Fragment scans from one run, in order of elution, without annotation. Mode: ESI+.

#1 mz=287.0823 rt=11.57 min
168.034=10; 167.033=100; 148.051=9; 147.045=45; 123.045=5; 119.051=8; 91.056=3

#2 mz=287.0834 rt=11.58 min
168.038=10; 167.034=100; 148.049=4; 147.044=58; 123.045=4; 119.050=10

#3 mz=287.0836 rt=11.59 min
168.037=9; 167.034=100; 148.048=7; 147.044=59; 123.044=4; 119.049=12

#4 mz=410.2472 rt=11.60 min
301.203=4; 300.205=17; 299.201=100; 298.199=5; 282.195=8; 281.193=29; 279.175=7; 269.184=6; 255.136=5; 240.145=11; 239.229=4; 239.142=18; 227.136=7; 226.142=5; 225.125=7; 223.139=3; 214.115=3; 213.129=3; 212.149=5; 199.113=4; 197.095=8; 183.082=5; 95.084=3

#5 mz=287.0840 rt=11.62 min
168.037=7; 167.034=100; 148.048=5; 147.044=54; 119.049=9

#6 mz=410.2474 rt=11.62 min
301.219=4; 300.205=22; 299.201=100; 283.193=4; 282.197=5; 281.191=25; 269.188=5; 269.165=4; 240.144=5; 239.147=15; 227.150=3; 226.135=5; 225.126=9; 213.126=6; 211.114=3; 198.099=4; 197.105=3; 183.079=5

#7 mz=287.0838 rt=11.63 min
168.038=7; 167.034=100; 148.048=5; 147.044=56; 123.043=4; 119.049=10

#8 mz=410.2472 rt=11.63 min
300.207=23; 299.201=100; 282.193=9; 281.190=24; 269.192=4; 243.138=4; 240.142=4; 239.142=18; 227.142=4; 226.128=4; 225.128=9; 213.121=4; 211.109=4; 197.093=9; 185.133=3; 173.099=3; 171.082=4

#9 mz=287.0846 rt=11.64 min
168.038=8; 167.034=100; 148.048=5; 147.044=54; 119.049=9

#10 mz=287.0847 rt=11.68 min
168.038=8; 167.034=100; 148.047=5; 147.044=52; 123.044=3; 119.049=9

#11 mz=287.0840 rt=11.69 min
168.038=8; 167.034=100; 148.048=4; 147.044=54; 119.049=9

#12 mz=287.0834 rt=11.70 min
168.037=8; 167.034=100; 148.047=5; 147.044=56; 123.045=3; 119.049=8

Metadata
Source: Eremophila virens
Acquired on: micrOTOF-Q II
Preparation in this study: Leaf material extracted (weight normalised), 50% acetonitrile extract, LC-MS/MS on micrOTOF-Q II, used for feature-based molecular networking.
Phylogenetic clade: h14
Setting: eremean
Material: leaf extract
Title: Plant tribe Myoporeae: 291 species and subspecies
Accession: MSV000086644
